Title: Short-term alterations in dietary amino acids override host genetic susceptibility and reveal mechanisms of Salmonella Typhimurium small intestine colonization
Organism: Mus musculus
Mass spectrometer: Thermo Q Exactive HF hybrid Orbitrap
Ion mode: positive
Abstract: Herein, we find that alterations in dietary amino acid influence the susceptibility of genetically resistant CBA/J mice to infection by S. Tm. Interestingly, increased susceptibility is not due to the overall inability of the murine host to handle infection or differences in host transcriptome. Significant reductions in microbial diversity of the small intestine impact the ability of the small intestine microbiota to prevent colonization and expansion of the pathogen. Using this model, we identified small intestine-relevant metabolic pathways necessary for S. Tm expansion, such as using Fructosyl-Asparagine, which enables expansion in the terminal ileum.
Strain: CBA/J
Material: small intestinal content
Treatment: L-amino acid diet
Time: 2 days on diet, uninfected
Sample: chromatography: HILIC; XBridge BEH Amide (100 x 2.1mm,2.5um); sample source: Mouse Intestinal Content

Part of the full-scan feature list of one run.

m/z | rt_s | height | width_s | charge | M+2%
102.1279 | 2 | 6.1e5 | 2 | - | -
118.0861 | 2 | 3.2e5 | 3 | - | -
102.1279 | 3 | 6.1e5 | 2 | - | -
118.0861 | 4 | 3.3e5 | 2 | - | -
107.9668 | 5 | 4.0e5 | 3 | - | -
118.0862 | 6 | 3.2e5 | 1 | - | -
107.9668 | 6 | 4.0e5 | 1 | - | -
102.1278 | 7 | 6.4e5 | 3 | - | -
162.0761 | 7 | 2.8e5 | 1 | - | -
118.0862 | 9 | 3.6e5 | 5 | - | -
107.9668 | 9 | 4.1e5 | 3 | - | -
102.1278 | 9 | 6.4e5 | 4 | - | -
116.0706 | 10 | 3.6e5 | 7 | - | -
162.0762 | 10 | 2.9e5 | 13 | - | -
107.9668 | 10 | 4.1e5 | 2 | - | -
107.9668 | 12 | 4.2e5 | 1 | - | -
107.9668 | 13 | 4.0e5 | 3 | - | -
92.0373 | 15 | 6.1e5 | 2 | - | -
107.9668 | 17 | 4.0e5 | 3 | - | -
118.0862 | 18 | 3.4e5 | 6 | - | -
107.9668 | 19 | 4.0e5 | 2 | - | -
116.0706 | 19 | 3.7e5 | 7 | - | -
118.0861 | 20 | 3.3e5 | 2 | - | -
92.0372 | 21 | 6.5e5 | 2 | - | -
102.1278 | 21 | 6.4e5 | 2 | - | -
74.0964 | 22 | 3.4e6 | 1 | - | -
92.0372 | 22 | 6.3e5 | 1 | - | -
118.0862 | 23 | 3.4e5 | 4 | - | -
102.1278 | 23 | 6.4e5 | 3 | - | -
162.0762 | 23 | 2.9e5 | 5 | - | -
107.9668 | 24 | 4.0e5 | 1 | - | -
92.0372 | 24 | 6.2e5 | 3 | - | -
107.9668 | 26 | 4.0e5 | 2 | - | -
102.1279 | 26 | 6.3e5 | 2 | - | -
118.0862 | 26 | 3.3e5 | 2 | - | -
92.0372 | 27 | 6.0e5 | 2 | - | -
162.0762 | 28 | 2.7e5 | 1 | - | -
118.0862 | 28 | 3.4e5 | 1 | - | -
102.1278 | 29 | 6.2e5 | 3 | - | -
116.0706 | 29 | 3.6e5 | 2 | - | -
92.0372 | 29 | 6.9e5 | 2 | - | -
107.9668 | 29 | 4.1e5 | 4 | - | -
118.0862 | 29 | 3.2e5 | 2 | - | -
116.0705 | 30 | 3.6e5 | 2 | - | -
102.1278 | 30 | 6.1e5 | 1 | - | -
102.1278 | 31 | 6.3e5 | 1 | - | -
107.9668 | 31 | 4.1e5 | 6 | - | -
92.0372 | 32 | 6.1e5 | 2 | - | -
102.1278 | 32 | 6.5e5 | 3 | - | -
92.0372 | 33 | 6.4e5 | 1 | - | -
102.1278 | 34 | 6.3e5 | 2 | - | -
102.1279 | 35 | 6.2e5 | 2 | - | -
107.9668 | 38 | 4.0e5 | 2 | - | -
116.0706 | 39 | 3.7e5 | 16 | - | -
92.0373 | 39 | 6.2e5 | 3 | - | -
102.1279 | 39 | 6.2e5 | 1 | - | -
92.0372 | 40 | 6.2e5 | 3 | - | -
118.0862 | 41 | 3.5e5 | 3 | - | -
102.1278 | 42 | 6.4e5 | 6 | - | -
92.0372 | 42 | 6.4e5 | 8 | - | -
107.9668 | 43 | 4.2e5 | 6 | - | -
107.9668 | 48 | 4.2e5 | 4 | - | -
92.0372 | 50 | 6.2e5 | 3 | - | -
118.0862 | 50 | 3.5e5 | 5 | - | -
116.0705 | 51 | 3.5e5 | 5 | - | -
162.0761 | 52 | 2.9e5 | 5 | - | -
74.0964 | 52 | 3.4e6 | 2 | - | -
107.9668 | 52 | 4.2e5 | 4 | - | -
92.0372 | 53 | 6.9e5 | 4 | - | -
102.1278 | 53 | 6.4e5 | 4 | - | -
118.0862 | 54 | 3.5e5 | 3 | - | -
74.0964 | 55 | 3.3e6 | 1 | - | -
74.0964 | 55 | 3.3e6 | 1 | - | -
107.9668 | 55 | 3.9e5 | 1 | - | -
92.0372 | 56 | 6.2e5 | 1 | - | -
102.1278 | 57 | 6.4e5 | 3 | - | -
92.0372 | 58 | 6.4e5 | 3 | - | -
102.1278 | 59 | 6.3e5 | 1 | - | -
74.0964 | 59 | 3.4e6 | 1 | - | -
107.9668 | 60 | 4.1e5 | 4 | - | -
102.1278 | 60 | 6.2e5 | 1 | - | -
162.0761 | 60 | 2.8e5 | 8 | - | -
107.9668 | 61 | 4.1e5 | 1 | - | -
92.0372 | 62 | 6.6e5 | 2 | - | -
107.9668 | 62 | 4.0e5 | 2 | - | -
118.0862 | 63 | 3.6e5 | 11 | - | -
116.0705 | 63 | 3.5e5 | 12 | - | -
102.1278 | 64 | 6.2e5 | 3 | - | -
92.0372 | 64 | 5.9e5 | 1 | - | -
116.0706 | 65 | 3.3e5 | 1 | - | -
107.9668 | 66 | 4.2e5 | 2 | - | -
92.0372 | 67 | 6.4e5 | 1 | - | -
102.1279 | 68 | 6.2e5 | 2 | - | -
92.0372 | 68 | 6.2e5 | 2 | - | -
107.9668 | 68 | 4.1e5 | 3 | - | -
74.0964 | 69 | 3.4e6 | 1 | - | -
457.2043 | 73 | 3.5e5 | 4 | 1 | -
406.2435 | 74 | 1.1e6 | 5 | 1 | -
480.2803 | 74 | 9.5e5 | 5 | 1 | -
102.1278 | 74 | 6.8e5 | 23 | - | -
654.3320 | 74 | 4.1e5 | 4 | - | -
390.2484 | 74 | 6.3e5 | 7 | - | -
448.2904 | 74 | 3.7e5 | 6 | 1 | -
554.3171 | 74 | 2.9e5 | 8 | - | -
464.2855 | 74 | 6.3e5 | 7 | 1 | -
463.1305 | 74 | 3.3e5 | 4 | 1 | -
403.2326 | 74 | 6.9e5 | 4 | 1 | -
279.1591 | 74 | 5.0e5 | 4 | - | -
149.0235 | 74 | 3.7e5 | 4 | - | -
538.3223 | 74 | 3.3e5 | 6 | 1 | -
480.1572 | 74 | 3.2e5 | 4 | 1 | -
267.1720 | 75 | 6.2e5 | 4 | - | -
420.2227 | 75 | 4.5e5 | 10 | - | -
436.2541 | 75 | 2.6e6 | 6 | 1 | -
529.2082 | 75 | 2.2e6 | 4 | 1 | -
420.2590 | 75 | 1.2e6 | 6 | - | -
510.2910 | 75 | 1.1e6 | 6 | 1 | -
526.2858 | 75 | 8.7e5 | 6 | 1 | -
554.1759 | 75 | 7.7e5 | 3 | 1 | 23
462.2696 | 75 | 5.1e5 | 7 | - | -
566.3171 | 75 | 5.0e5 | 7 | - | -
316.1755 | 75 | 4.4e5 | 7 | - | -
490.2646 | 75 | 3.7e5 | 6 | - | -
248.1493 | 76 | 6.4e5 | 4 | - | -
255.1954 | 76 | 3.9e5 | 5 | - | -
622.3433 | 76 | 2.8e5 | 6 | - | -
92.0372 | 76 | 7.8e5 | 30 | - | -
424.2539 | 76 | 3.3e5 | 7 | - | -
279.2319 | 76 | 3.0e5 | 7 | - | -
288.1805 | 76 | 8.4e5 | 5 | 1 | -
418.2434 | 76 | 7.1e5 | 6 | - | -
295.2268 | 76 | 5.7e5 | 5 | 1 | -
297.2424 | 76 | 5.4e5 | 6 | - | -
374.2172 | 76 | 5.3e5 | 7 | - | -
360.2015 | 76 | 4.8e5 | 8 | - | -
330.2638 | 76 | 4.0e5 | 5 | - | -
584.3277 | 76 | 3.8e5 | 6 | 1 | -
277.1282 | 76 | 3.2e5 | 4 | - | -
402.2486 | 76 | 3.2e5 | 6 | - | -
316.2118 | 76 | 3.0e5 | 7 | - | -
582.3119 | 76 | 2.9e5 | 6 | - | -
534.3273 | 76 | 2.9e5 | 6 | - | -
322.1860 | 77 | 3.2e6 | 4 | 1 | -
113.0596 | 77 | 1.2e6 | 7 | - | -
350.2172 | 77 | 9.9e5 | 6 | - | -
434.2384 | 77 | 9.4e5 | 7 | 1 | -
492.2803 | 77 | 9.2e5 | 6 | - | -
364.1964 | 77 | 9.2e5 | 6 | 1 | -
346.2223 | 77 | 8.5e5 | 7 | 1 | -
494.2959 | 77 | 8.4e5 | 6 | 1 | -
424.1501 | 77 | 7.9e5 | 4 | - | -
508.2754 | 77 | 7.1e5 | 6 | - | -
390.2121 | 77 | 7.0e5 | 7 | - | -
476.2854 | 77 | 6.2e5 | 6 | 1 | -
450.2333 | 77 | 5.6e5 | 7 | - | -
302.1962 | 77 | 5.1e5 | 8 | - | -
550.3222 | 77 | 4.7e5 | 6 | 1 | -
564.3015 | 77 | 4.4e5 | 6 | - | -
536.3065 | 77 | 4.0e5 | 8 | - | -
548.3066 | 77 | 3.5e5 | 6 | - | -
458.3475 | 77 | 3.3e5 | 5 | - | -
494.2596 | 77 | 3.3e5 | 8 | - | -
552.3014 | 77 | 3.2e5 | 8 | - | -
230.1751 | 77 | 3.2e5 | 5 | - | -
504.2802 | 77 | 3.0e5 | 7 | - | -
300.1805 | 77 | 3.0e5 | 5 | - | -
304.2118 | 77 | 2.9e5 | 7 | - | -
446.2384 | 77 | 2.9e5 | 7 | - | -
306.3002 | 77 | 2.6e6 | 4 | 1 | -
289.2737 | 77 | 2.2e6 | 4 | 1 | -
304.1754 | 77 | 1.1e6 | 6 | 1 | -
404.2278 | 77 | 5.6e5 | 9 | - | -
123.1168 | 77 | 4.4e5 | 8 | - | -
404.2642 | 77 | 4.1e5 | 7 | - | -
438.2333 | 77 | 4.0e5 | 11 | - | -
360.2379 | 77 | 3.6e5 | 7 | - | -
137.0962 | 77 | 6.3e5 | 10 | - | -
478.2646 | 77 | 5.4e5 | 7 | - | -
333.2997 | 77 | 4.3e5 | 4 | - | -
546.4000 | 77 | 3.7e5 | 4 | - | -
283.1540 | 77 | 3.4e5 | 9 | - | -
361.1968 | 77 | 3.2e5 | 4 | - | -
131.0703 | 77 | 3.0e5 | 11 | - | -
241.1798 | 77 | 2.9e5 | 19 | - | -
295.1904 | 77 | 2.9e5 | 6 | - | -
407.2389 | 77 | 2.7e5 | 4 | - | -
97.0650 | 77 | 2.1e6 | 11 | 1 | -
111.0804 | 77 | 1.6e6 | 6 | - | -
350.3264 | 77 | 1.4e6 | 4 | 1 | 20
306.1910 | 77 | 1.4e6 | 4 | 1 | -
396.2228 | 77 | 1.2e6 | 5 | 1 | -
432.2380 | 77 | 9.2e5 | 5 | 1 | -
506.2961 | 77 | 5.6e5 | 7 | - | -
271.1540 | 77 | 5.1e5 | 8 | - | -
663.2296 | 77 | 5.0e5 | 5 | - | -
597.2709 | 77 | 4.6e5 | 4 | 1 | -
246.1336 | 77 | 3.4e5 | 5 | - | -
485.1916 | 77 | 3.4e5 | 4 | - | -
502.3736 | 77 | 3.3e5 | 4 | - | -
311.1852 | 77 | 3.3e5 | 6 | - | -
578.3172 | 77 | 2.9e5 | 7 | - | -
308.2794 | 77 | 2.9e5 | 4 | - | -
198.1853 | 78 | 2.2e6 | 4 | 1 | -
482.2596 | 78 | 1.2e6 | 5 | 1 | -
99.0442 | 78 | 1.1e6 | 8 | - | -
631.2397 | 78 | 9.1e5 | 6 | - | -
158.1540 | 78 | 7.9e5 | 4 | - | -
376.1965 | 78 | 7.4e5 | 7 | - | -
255.1591 | 78 | 6.7e5 | 6 | - | -
331.1287 | 78 | 6.3e5 | 5 | - | -
195.1381 | 78 | 6.1e5 | 7 | - | -
408.2590 | 78 | 5.8e5 | 7 | - | -
121.1011 | 78 | 5.5e5 | 12 | - | -
319.1944 | 78 | 5.1e5 | 4 | - | -
179.1067 | 78 | 4.9e5 | 10 | - | -
336.3107 | 78 | 4.4e5 | 4 | - | -
244.1544 | 78 | 4.2e5 | 6 | - | -
431.3843 | 78 | 4.0e5 | 6 | - | -
381.2314 | 78 | 4.0e5 | 5 | - | -
135.1168 | 78 | 3.7e5 | 9 | - | -
253.1798 | 78 | 3.1e5 | 6 | - | -
380.3369 | 78 | 3.0e5 | 4 | - | -
388.2329 | 78 | 2.9e5 | 7 | - | -
664.2600 | 78 | 2.8e5 | 4 | - | -
404.2067 | 78 | 2.9e6 | 4 | 1 | -
432.2591 | 78 | 5.4e5 | 7 | - | -
568.3329 | 78 | 4.0e5 | 6 | - | -
157.0860 | 78 | 4.0e5 | 10 | - | -
648.2382 | 78 | 3.9e5 | 4 | - | -
289.1645 | 78 | 2.9e5 | 4 | - | -
448.2540 | 78 | 1.0e6 | 6 | 1 | -
464.2490 | 78 | 7.2e5 | 7 | 1 | -
167.1068 | 78 | 7.1e5 | 7 | - | -
209.1537 | 78 | 6.6e5 | 5 | - | -
410.2383 | 78 | 6.6e5 | 13 | - | -
540.3015 | 78 | 5.3e5 | 5 | - | -
141.0910 | 78 | 5.3e5 | 12 | - | -
213.1486 | 78 | 4.5e5 | 6 | - | -
290.1961 | 78 | 4.5e5 | 5 | - | -
332.1703 | 78 | 4.3e5 | 7 | - | -
181.1224 | 78 | 4.3e5 | 11 | - | -
372.3471 | 78 | 3.5e5 | 4 | - | -
482.2959 | 78 | 3.3e5 | 7 | - | -
520.2753 | 78 | 3.2e5 | 7 | - | -
93.0702 | 78 | 3.2e5 | 10 | - | -
330.1910 | 78 | 3.0e5 | 7 | - | -
362.1808 | 78 | 2.8e5 | 10 | - | -
329.1958 | 78 | 2.8e5 | 8 | - | -
318.1911 | 78 | 3.3e6 | 5 | - | -
315.1338 | 78 | 2.9e6 | 5 | 1 | -
392.2277 | 78 | 2.5e6 | 5 | 1 | -
380.2278 | 78 | 2.3e6 | 5 | - | -
387.1800 | 78 | 1.8e6 | 4 | 1 | -
466.2647 | 78 | 1.3e6 | 6 | 1 | -
454.2646 | 78 | 1.3e6 | 5 | 1 | -
348.2016 | 78 | 1.1e6 | 6 | 1 | -
679.2607 | 78 | 1.0e6 | 4 | 1 | -
422.2383 | 78 | 7.4e5 | 9 | - | -
522.2910 | 78 | 6.7e5 | 6 | - | -
101.0598 | 78 | 6.5e5 | 11 | - | -
109.1011 | 78 | 5.6e5 | 13 | - | -
192.1383 | 78 | 5.5e5 | 4 | - | -
528.3014 | 78 | 4.9e5 | 6 | - | -
394.3527 | 78 | 4.8e5 | 4 | - | -
470.2596 | 78 | 4.7e5 | 5 | - | -
354.3365 | 78 | 4.7e5 | 4 | - | -
434.2748 | 78 | 4.3e5 | 7 | - | -
478.3010 | 78 | 4.1e5 | 7 | - | -
394.2071 | 78 | 4.0e5 | 9 | - | -
225.1850 | 78 | 4.0e5 | 6 | - | -
272.1856 | 78 | 3.8e5 | 5 | - | -
139.1118 | 78 | 3.5e5 | 11 | - | -
632.2432 | 78 | 3.2e5 | 5 | - | -
590.4263 | 78 | 3.2e5 | 4 | - | -
424.3630 | 78 | 3.1e5 | 3 | - | -
302.1598 | 78 | 3.1e5 | 7 | - | -
258.1700 | 78 | 3.1e5 | 5 | - | -
105.0699 | 78 | 3.0e5 | 6 | - | -
556.2963 | 78 | 3.0e5 | 5 | - | -
241.1434 | 78 | 2.8e5 | 14 | - | -
431.2177 | 78 | 2.8e5 | 6 | - | -
95.0858 | 79 | 1.1e6 | 9 | - | -
438.2696 | 79 | 7.4e5 | 7 | - | -
279.0933 | 79 | 5.0e5 | 4 | - | -
524.3067 | 79 | 4.7e5 | 6 | - | -
394.2434 | 79 | 4.4e5 | 12 | - | -
615.2449 | 79 | 4.3e5 | 4 | - | -
628.1946 | 79 | 4.3e5 | 4 | 1 | 31
438.3787 | 79 | 4.3e5 | 5 | - | -
482.4051 | 79 | 4.2e5 | 4 | - | -
406.2069 | 79 | 4.1e5 | 9 | - | -
239.1642 | 79 | 4.0e5 | 11 | - | -
125.0961 | 79 | 3.9e5 | 7 | - | -
107.0855 | 79 | 3.9e5 | 9 | - | -
496.2751 | 79 | 3.3e5 | 7 | - | -
634.4523 | 79 | 3.2e5 | 4 | - | -
410.2207 | 79 | 3.0e5 | 5 | - | -
596.3278 | 79 | 2.9e5 | 5 | - | -
580.3329 | 79 | 2.9e5 | 7 | - | -
118.0650 | 79 | 2.8e5 | 10 | - | -
468.3895 | 79 | 2.8e5 | 4 | - | -
526.4314 | 79 | 2.7e5 | 5 | - | -
228.1959 | 79 | 3.2e6 | 6 | 1 | -
364.2327 | 79 | 1.0e6 | 11 | - | -
376.2329 | 79 | 1.0e6 | 7 | 1 | -
647.2346 | 79 | 1.0e6 | 5 | - | -
450.2696 | 79 | 9.9e5 | 7 | 1 | -
153.0911 | 79 | 6.1e5 | 9 | - | -
171.1016 | 79 | 5.5e5 | 8 | - | -
595.2552 | 79 | 4.7e5 | 5 | - | -
346.1860 | 79 | 4.6e5 | 7 | - | -
172.1696 | 79 | 4.0e5 | 3 | - | -
127.0754 | 79 | 3.6e5 | 6 | - | -
243.1955 | 79 | 3.5e5 | 7 | - | -
538.2859 | 79 | 3.4e5 | 7 | - | -
185.1173 | 79 | 3.2e5 | 8 | - | -
239.1278 | 79 | 3.1e5 | 8 | - | -
512.3066 | 79 | 3.0e5 | 7 | - | -
273.1696 | 79 | 2.9e5 | 6 | - | -
301.1645 | 79 | 2.7e5 | 9 | - | -
274.1648 | 79 | 1.1e6 | 5 | - | -
607.3492 | 79 | 6.3e5 | 5 | 1 | -
332.2066 | 79 | 5.7e5 | 9 | - | -
211.1693 | 79 | 4.0e5 | 6 | - | -
215.1643 | 79 | 3.8e5 | 6 | - | -
663.2659 | 79 | 2.9e5 | 5 | - | -
269.1747 | 79 | 2.9e5 | 10 | - | -
209.1173 | 79 | 2.8e5 | 10 | - | -
320.2067 | 79 | 7.5e5 | 8 | - | -
272.1492 | 79 | 4.8e5 | 5 | - | -
213.1122 | 79 | 4.3e5 | 7 | - | -
255.2318 | 79 | 4.3e5 | 5 | - | -
310.2223 | 79 | 3.7e5 | 5 | - | -
225.1486 | 79 | 3.5e5 | 8 | - | -
466.4102 | 79 | 3.3e5 | 5 | - | -
276.1442 | 79 | 2.8e5 | 7 | - | -
211.1329 | 80 | 8.6e5 | 12 | 1 | -
246.1700 | 80 | 4.7e5 | 6 | - | -
197.1537 | 80 | 3.9e5 | 8 | - | -
99.0806 | 80 | 3.3e5 | 7 | - | -
193.1224 | 80 | 3.2e5 | 8 | - | -
350.1808 | 80 | 4.8e5 | 9 | - | -
293.1958 | 80 | 4.3e5 | 4 | - | -
341.1958 | 80 | 3.0e5 | 10 | - | -
320.1704 | 80 | 4.9e5 | 8 | - | -
272.2220 | 80 | 4.3e5 | 5 | - | -
229.1436 | 80 | 3.5e5 | 12 | - | -
510.4365 | 80 | 3.2e5 | 4 | - | -
422.3838 | 80 | 2.8e5 | 4 | - | -
260.1493 | 80 | 9.1e5 | 6 | - | -
609.3649 | 80 | 7.0e5 | 4 | 1 | -
214.1802 | 80 | 5.9e5 | 6 | - | -
647.2709 | 80 | 4.1e5 | 5 | 1 | -
254.2115 | 80 | 3.0e5 | 4 | - | -
453.3686 | 80 | 3.0e5 | 5 | 1 | -
577.2810 | 81 | 2.9e5 | 6 | 1 | -
227.2005 | 81 | 6.5e5 | 7 | 1 | -
139.0754 | 81 | 5.2e5 | 11 | - | -
109.0647 | 81 | 4.8e5 | 11 | - | -
197.1173 | 81 | 3.6e5 | 9 | - | -
151.1118 | 81 | 2.8e5 | 9 | - | -
255.1228 | 82 | 6.2e5 | 4 | - | -
391.2841 | 82 | 2.8e5 | 6 | - | -
200.1646 | 82 | 4.6e5 | 5 | - | -
294.1911 | 82 | 4.1e5 | 4 | - | -
266.1598 | 82 | 2.8e5 | 4 | - | -
326.3780 | 82 | 3.3e6 | 4 | 1 | -
225.1122 | 82 | 3.0e5 | 7 | - | -
115.0753 | 83 | 1.1e6 | 11 | - | -
266.1725 | 83 | 9.1e5 | 4 | 1 | -
352.1964 | 83 | 8.5e5 | 6 | 1 | -
289.2484 | 83 | 6.9e5 | 4 | 1 | -
288.2281 | 83 | 5.4e5 | 4 | - | -
314.1497 | 83 | 4.6e5 | 5 | - | -
366.2121 | 83 | 4.2e5 | 7 | - | -
180.1019 | 83 | 4.1e5 | 9 | - | -
171.1492 | 83 | 4.0e5 | 4 | - | -
267.1591 | 83 | 3.6e5 | 10 | - | -
618.3343 | 83 | 3.2e5 | 4 | - | -
169.1224 | 83 | 3.0e5 | 14 | - | -
180.1747 | 83 | 3.0e5 | 4 | - | -
585.2708 | 83 | 2.8e5 | 5 | - | -
665.2452 | 83 | 5.3e5 | 4 | - | -
215.1279 | 83 | 5.0e5 | 10 | - | -
615.3150 | 83 | 3.6e5 | 4 | 1 | -
145.1224 | 83 | 6.9e5 | 4 | - | -
204.1232 | 83 | 5.0e5 | 4 | - | -
125.0597 | 83 | 4.1e5 | 11 | - | -
151.0966 | 83 | 2.7e6 | 4 | 1 | -
278.1598 | 83 | 2.3e6 | 4 | 1 | -
123.0804 | 83 | 2.3e6 | 12 | - | -
169.0860 | 83 | 1.7e6 | 7 | 1 | -
133.0859 | 83 | 1.2e6 | 3 | - | -
89.0601 | 83 | 9.7e5 | 3 | - | -
245.2111 | 83 | 5.3e5 | 6 | - | -
155.1067 | 83 | 5.1e5 | 13 | - | -
593.3333 | 84 | 2.4e6 | 5 | 1 | -
252.2169 | 84 | 1.6e6 | 4 | 1 | -
324.2016 | 84 | 6.8e5 | 6 | 1 | -
583.2550 | 84 | 5.7e5 | 4 | 1 | -
